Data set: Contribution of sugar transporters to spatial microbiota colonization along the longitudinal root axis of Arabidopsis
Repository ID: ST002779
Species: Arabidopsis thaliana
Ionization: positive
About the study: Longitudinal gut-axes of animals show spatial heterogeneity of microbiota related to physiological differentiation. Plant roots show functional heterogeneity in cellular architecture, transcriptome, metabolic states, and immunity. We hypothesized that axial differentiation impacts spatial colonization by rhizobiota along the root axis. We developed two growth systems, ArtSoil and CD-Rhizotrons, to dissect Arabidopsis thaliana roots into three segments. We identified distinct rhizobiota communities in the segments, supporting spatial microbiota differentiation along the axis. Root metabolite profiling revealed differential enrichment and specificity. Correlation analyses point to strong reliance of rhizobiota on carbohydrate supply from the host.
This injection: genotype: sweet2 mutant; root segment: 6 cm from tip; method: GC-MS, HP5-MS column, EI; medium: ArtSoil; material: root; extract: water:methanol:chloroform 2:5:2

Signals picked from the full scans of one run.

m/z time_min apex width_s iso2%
143.0 11.93 2.4e3 2 -
308.1 11.93 2.3e3 2 -
157.0 11.93 1.7e3 3 -
243.1 11.93 1.6e3 3 -
89.0 11.93 1.6e3 3 -
144.0 11.93 1.5e3 2 -
116.0 11.93 8.5e3 2 -
234.1 11.93 7.9e3 2 12
191.0 11.93 3.8e3 3 -
118.0 11.93 2.9e3 3 -
233.0 11.93 1.5e3 2 -
244.0 11.93 1.4e3 2 -
307.1 11.94 5.2e3 2 -
231.0 11.94 3.0e3 2 -
221.0 11.94 1.5e3 2 -
218.0 11.95 2.3e3 3 -
373.0 11.95 1.8e3 2 23
217.1 11.95 4.5e3 2 -
299.0 11.95 1.3e3 2 -
155.0 11.97 2.1e3 3 -
129.0 11.98 2.4e3 9 -
363.1 11.98 1.7e3 2 -
283.0 11.99 2.5e3 3 -
211.0 11.99 5.4e3 3 13
157.1 12.02 3.6e3 2 -
156.1 12.03 1.0e4 2 -
158.0 12.03 1.6e3 3 -
179.0 12.04 1.6e3 2 -
327.1 12.04 3.7e3 1 21
254.1 12.04 2.1e3 2 -
244.0 12.05 1.5e3 4 -
310.1 12.07 4.9e3 2 14
295.1 12.07 4.8e3 2 13
217.1 12.08 4.5e3 2 -
218.1 12.08 1.3e3 1 -
66.9 12.09 1.8e3 2 -
188.0 12.12 1.4e3 2 -
190.0 12.12 1.3e3 2 -
216.1 12.12 1.3e3 3 -
142.1 12.13 2.4e3 2 -
170.0 12.13 1.3e3 2 -
142.0 12.14 1.9e3 1 -
159.0 12.14 1.3e3 5 -
221.0 12.17 2.2e3 2 -
113.0 12.17 2.2e3 2 -
129.0 12.18 9.3e3 2 -
218.1 12.18 6.7e3 2 -
100.0 12.18 6.2e3 2 -
140.0 12.18 2.6e3 2 -
101.0 12.18 2.5e3 3 -
245.1 12.18 2.4e3 2 -
274.1 12.18 2.2e3 2 -
219.1 12.18 2.0e3 2 -
348.1 12.18 1.1e4 2 16
84.1 12.18 8.8e3 2 -
74.1 12.18 6.5e3 2 -
363.1 12.18 5.6e3 2 14
204.0 12.18 5.0e3 2 -
258.1 12.18 4.7e3 2 18
174.0 12.18 2.2e3 2 -
114.0 12.18 1.9e3 2 -
320.1 12.18 1.9e3 2 -
205.1 12.18 1.5e3 2 -
203.0 12.18 1.3e3 2 -
321.1 12.18 1.3e3 2 -
202.0 12.18 1.6e3 2 -
267.1 12.22 4.2e3 2 15
193.0 12.22 2.8e3 2 -
223.0 12.22 2.6e3 2 -
262.1 12.23 3.4e3 2 -
155.0 12.25 1.8e3 2 -
217.1 12.25 6.4e3 2 -
116.0 12.25 3.5e3 2 -
191.1 12.25 2.3e3 3 -
129.0 12.25 4.4e3 2 -
204.1 12.25 2.3e3 2 -
66.9 12.26 1.6e3 14 -
138.0 12.27 1.8e3 2 -
218.1 12.28 1.1e4 2 9
61.0 12.28 4.0e3 2 -
110.0 12.28 2.1e3 2 -
83.0 12.28 1.7e3 4 -
108.0 12.28 1.5e3 3 -
192.1 12.28 6.7e3 2 -
96.1 12.28 5.1e3 2 -
185.0 12.28 1.6e3 2 -
231.0 12.30 1.7e3 2 -
180.0 12.32 1.3e3 2 -
188.0 12.33 1.5e3 2 -
217.1 12.34 2.1e3 3 -
333.1 12.34 1.8e3 2 20
204.1 12.35 3.7e3 2 -
176.1 12.35 1.5e3 2 -
174.1 12.35 9.2e3 2 -
175.1 12.35 2.7e3 3 -
197.0 12.35 1.9e3 2 -
377.1 12.37 5.2e3 2 9
285.0 12.37 1.7e3 2 -
110.0 12.37 1.7e3 3 -
397.2 12.37 6.0e3 2 12
84.0 12.37 2.0e3 3 -
117.0 12.38 9.2e3 2 -
132.0 12.38 4.4e3 3 -
129.0 12.38 3.7e3 3 -
145.0 12.38 2.3e3 2 -
257.2 12.39 1.0e4 2 9
118.0 12.39 1.6e3 3 -
210.9 12.41 1.3e3 3 -
95.9 12.43 1.3e3 2 -
214.1 12.44 3.1e3 1 -
323.1 12.45 1.3e3 2 -
99.0 12.46 1.6e3 3 -
326.1 12.47 5.3e3 2 -
414.1 12.47 1.4e3 2 -
271.0 12.48 1.5e3 2 -
415.0 12.50 6.1e3 2 28
327.0 12.50 5.2e3 3 28
267.0 12.50 5.0e3 2 23
489.1 12.50 1.5e3 2 -
398.9 12.50 1.4e3 2 -
192.9 12.50 1.3e3 2 -
207.0 12.50 5.9e3 4 16
384.9 12.50 2.6e3 2 27
205.0 12.50 2.6e3 2 -
231.1 12.50 2.4e3 2 -
341.0 12.50 1.9e3 4 -
324.9 12.50 1.8e3 2 -
339.0 12.50 1.6e3 2 -
245.1 12.50 6.5e3 2 21
191.0 12.50 2.2e3 4 -
189.0 12.51 1.8e3 2 -
157.0 12.51 1.5e3 2 -
217.0 12.56 2.3e3 4 -
66.9 12.60 2.0e3 17 -
229.1 12.61 1.3e3 2 -
217.1 12.64 7.0e3 4 -
245.1 12.64 3.6e3 3 -
74.0 12.67 8.8e3 2 -
258.1 12.67 5.6e3 2 17
142.0 12.67 3.8e3 2 -
190.0 12.67 3.4e3 2 -
118.0 12.67 3.3e3 2 -
243.0 12.67 2.9e3 2 -
129.0 12.67 2.6e3 3 -
172.0 12.67 2.0e3 2 -
144.0 12.67 1.8e3 2 -
363.1 12.67 1.6e3 2 -
160.0 12.67 1.3e3 2 -
218.1 12.67 9.5e3 2 -
133.0 12.67 8.3e3 2 -
100.0 12.67 8.0e3 2 -
202.0 12.67 6.8e3 2 -
130.0 12.67 4.6e3 3 -
189.0 12.67 4.6e3 2 -
215.0 12.67 3.3e3 2 -
333.1 12.67 3.0e3 2 -
204.0 12.67 2.9e3 2 -
128.0 12.67 2.7e3 2 -
216.0 12.67 2.3e3 2 -
114.0 12.67 2.3e3 2 -
143.0 12.67 2.0e3 2 -
102.0 12.67 1.8e3 3 -
214.0 12.67 1.4e3 2 -
174.0 12.67 1.3e3 2 -
205.0 12.67 1.3e3 4 -
159.0 12.67 5.6e3 2 -
115.1 12.67 4.5e3 2 -
213.1 12.67 4.1e3 2 -
348.1 12.67 2.7e3 2 -
219.1 12.67 2.6e3 2 -
203.0 12.67 2.5e3 2 -
244.0 12.67 1.8e3 2 -
335.1 12.67 1.5e3 2 -
169.0 12.67 1.4e3 2 -
103.0 12.68 5.9e3 6 -
305.1 12.68 2.6e3 2 -
246.0 12.68 2.4e3 2 -
408.1 12.68 1.9e3 2 -
307.1 12.68 1.9e3 2 -
336.1 12.68 1.6e3 2 -
271.0 12.68 5.1e3 2 19
221.0 12.68 1.8e3 4 -
451.1 12.69 1.7e3 2 29
197.0 12.73 1.8e3 3 -
174.1 12.75 2.9e3 2 -
212.1 12.79 1.3e3 2 -
85.1 12.79 4.1e3 3 -
197.1 12.79 2.2e3 2 -
71.1 12.79 5.2e3 3 -
160.0 12.82 1.9e3 2 -
307.1 12.82 8.8e3 2 19
189.0 12.82 3.8e3 2 -
277.1 12.82 2.3e3 2 -
233.0 12.82 1.5e3 3 -
205.0 12.83 2.6e3 3 -
187.0 12.83 2.2e3 2 -
303.1 12.83 2.0e3 2 -
89.0 12.83 1.6e3 13 -
169.0 12.83 2.2e3 2 -
191.0 12.83 2.4e3 4 -
204.1 12.84 8.1e3 2 -
333.1 12.84 1.5e3 2 -
83.0 12.86 4.3e3 2 -
230.0 12.86 2.1e3 2 -
84.0 12.86 5.4e3 2 -
90.0 12.86 4.2e3 2 -
158.0 12.86 3.6e3 2 -
258.0 12.86 1.6e3 2 -
172.0 12.86 1.5e3 2 -
160.0 12.86 1.5e3 2 -
157.0 12.86 5.3e3 2 -
116.0 12.86 3.8e3 5 -
229.1 12.86 3.5e3 2 -
231.0 12.86 1.7e3 3 -
140.0 12.86 1.3e3 2 -
139.0 12.87 1.7e3 2 -
142.0 12.87 1.4e3 2 -
257.0 12.87 1.3e3 2 -
220.0 12.87 2.5e3 2 -
224.1 12.89 1.9e3 2 23
166.0 12.90 3.1e3 2 -
199.1 12.90 9.6e3 2 -
128.1 12.90 3.9e3 2 -
255.0 12.90 1.8e3 2 -
181.0 12.90 1.7e3 2 -
261.1 12.91 3.0e3 2 -
129.0 12.91 8.0e3 2 -
221.1 12.91 7.7e3 2 -
145.0 12.91 3.1e3 2 -
205.1 12.91 2.1e3 2 -
165.0 12.92 3.0e3 2 -
288.1 12.92 2.4e3 2 -
203.1 12.92 2.1e3 2 -
219.0 12.92 1.5e3 2 -
307.1 12.92 1.4e3 2 -
306.1 12.92 2.7e3 2 -
275.1 12.92 3.1e3 2 -
348.1 12.95 1.3e3 2 -
82.1 12.96 2.5e3 2 -
109.1 12.96 2.4e3 3 -
83.1 12.96 3.7e3 3 -
231.1 12.96 3.6e3 2 -
137.1 12.96 3.3e3 2 -
321.1 12.96 3.2e3 2 -
96.0 12.96 2.7e3 2 -
81.0 12.96 2.2e3 2 -
125.1 12.96 2.1e3 2 -
124.0 12.96 1.3e3 2 -
160.0 12.96 5.8e3 2 -
123.1 12.96 3.9e3 2 -
180.1 12.96 3.2e3 2 -
111.1 12.96 2.7e3 2 -
161.0 12.96 1.9e3 2 -
138.1 12.96 1.8e3 2 -
84.1 12.97 7.1e3 2 -
156.1 12.97 5.2e3 2 -
189.0 12.97 3.7e3 2 -
179.1 12.97 3.2e3 2 -
102.0 12.97 2.5e3 2 -
66.9 12.97 2.4e3 7 -
230.0 12.97 2.1e3 2 -
305.0 12.97 1.5e3 2 -
110.0 12.97 1.4e3 3 -
293.1 12.97 1.3e3 2 -
151.1 12.97 2.2e3 2 -
95.0 12.97 2.0e3 3 -
232.0 12.97 1.8e3 3 -
362.2 12.97 1.5e3 2 -
245.0 12.98 3.0e3 2 -
257.0 12.99 1.6e3 2 -
330.0 12.99 1.3e3 1 -
345.2 12.99 6.0e3 1 17
255.0 12.99 4.3e3 2 -
360.1 12.99 1.7e3 1 -
256.0 12.99 1.4e3 2 -
319.1 13.00 2.0e3 2 -
307.1 13.01 2.2e3 2 -
84.0 13.02 3.6e3 2 -
113.1 13.02 1.1e4 2 -
114.1 13.02 8.4e3 1 -
267.0 13.02 3.3e3 2 -
98.0 13.02 3.1e3 2 -
138.9 13.02 2.2e3 1 -
224.0 13.02 2.2e3 2 -
252.0 13.02 1.6e3 2 -
86.0 13.02 4.1e3 2 -
236.0 13.02 1.7e3 2 -
112.0 13.02 1.5e3 2 -
72.1 13.03 4.2e3 4 -
142.0 13.03 3.2e3 2 -
169.0 13.03 1.9e3 2 -
199.0 13.03 1.7e3 1 -
134.9 13.03 1.7e3 3 -
133.0 13.04 1.1e4 2 -
243.1 13.04 8.7e3 2 -
117.0 13.04 8.0e3 2 27
143.0 13.04 6.9e3 2 -
161.0 13.04 6.2e3 1 27
101.0 13.04 5.6e3 2 -
190.0 13.04 4.1e3 2 -
155.0 13.04 4.1e3 2 -
171.0 13.04 3.9e3 2 26
317.1 13.04 3.5e3 1 -
244.1 13.04 2.8e3 1 -
157.1 13.04 2.7e3 3 -
177.0 13.04 2.4e3 1 -
332.1 13.04 2.1e3 2 -
203.0 13.04 2.1e3 2 -
273.0 13.04 2.0e3 1 -
305.0 13.04 1.8e3 2 -
145.0 13.04 1.8e3 2 -
144.0 13.04 1.8e3 2 -
159.0 13.04 1.6e3 2 -
170.0 13.04 1.3e3 2 -
116.0 13.04 4.1e3 2 -
245.1 13.04 3.4e3 1 -
81.0 13.04 2.7e3 2 -
231.1 13.04 2.3e3 2 -
261.1 13.04 2.0e3 2 -
183.0 13.04 1.7e3 2 -
215.0 13.04 1.5e3 2 -
260.1 13.04 4.3e3 2 -
70.0 13.06 4.2e3 4 -
158.0 13.06 1.4e3 3 -
242.2 13.06 1.1e4 2 -
208.0 13.06 1.4e3 6 -
330.2 13.06 1.4e3 2 -
296.0 13.07 1.3e3 2 -
221.1 13.07 9.3e3 2 14
295.0 13.07 3.8e3 2 -
281.0 13.07 3.1e3 2 19
341.0 13.07 1.8e3 2 -
369.1 13.08 1.6e3 2 -
326.9 13.08 1.3e3 2 -
159.0 13.11 1.3e3 3 -
212.1 13.13 2.0e3 3 -
197.1 13.13 3.2e3 3 -
66.9 13.17 1.6e3 11 -
430.1 13.20 1.5e3 2 -
81.0 13.25 1.5e3 2 -
157.0 13.25 8.2e3 2 -
333.1 13.25 4.8e3 2 -
318.1 13.25 3.3e3 2 -
115.0 13.25 2.9e3 4 -
334.1 13.25 2.7e3 2 -
163.0 13.25 2.4e3 2 -
292.1 13.25 1.4e3 2 -
231.0 13.25 1.3e3 2 -
156.0 13.26 9.3e3 3 -
317.1 13.26 8.8e3 2 -
227.1 13.26 8.5e3 2 -
221.1 13.26 5.8e3 2 -
278.1 13.26 4.8e3 2 -
306.1 13.26 4.4e3 2 -
422.2 13.26 4.2e3 2 -
72.0 13.26 4.2e3 3 -
291.1 13.26 3.7e3 2 -
305.1 13.26 3.3e3 2 -
279.1 13.26 3.3e3 2 -
113.0 13.26 2.6e3 3 -
145.0 13.26 2.1e3 3 -
161.0 13.26 2.1e3 2 -
423.2 13.26 2.1e3 2 -
113.9 13.26 1.7e3 3 -
90.0 13.26 1.4e3 3 -
130.0 13.26 9.9e3 2 -
229.1 13.26 6.9e3 2 -
89.0 13.26 5.5e3 2 -
175.0 13.26 4.2e3 2 -
143.0 13.26 3.5e3 2 -
230.1 13.26 2.3e3 2 -
135.0 13.26 2.1e3 3 -
177.0 13.26 2.0e3 2 -
159.0 13.26 2.0e3 2 -
142.0 13.26 1.9e3 3 -
99.0 13.26 1.8e3 4 -
271.1 13.26 1.8e3 1 -
188.0 13.26 1.7e3 2 -
101.0 13.26 1.1e4 2 -
116.0 13.26 6.0e3 2 -
87.0 13.26 2.7e3 3 -
395.2 13.26 2.1e3 2 -
93.0 13.26 1.9e3 3 -
193.0 13.26 1.8e3 2 23
88.0 13.26 1.8e3 2 -
158.0 13.26 1.8e3 2 -
170.0 13.26 1.3e3 3 -
102.0 13.27 6.6e3 2 -
172.0 13.27 3.8e3 2 -
153.0 13.27 2.1e3 2 -
63.0 13.27 1.4e3 2 -
63.9 13.27 1.4e3 2 -
100.0 13.27 4.0e3 3 -
154.0 13.27 3.9e3 2 -
160.0 13.27 2.2e3 3 -
91.0 13.27 2.2e3 3 -
185.0 13.27 2.0e3 2 -
170.1 13.27 1.3e3 2 -
174.1 13.28 3.5e3 2 -
106.0 13.29 1.4e3 2 -
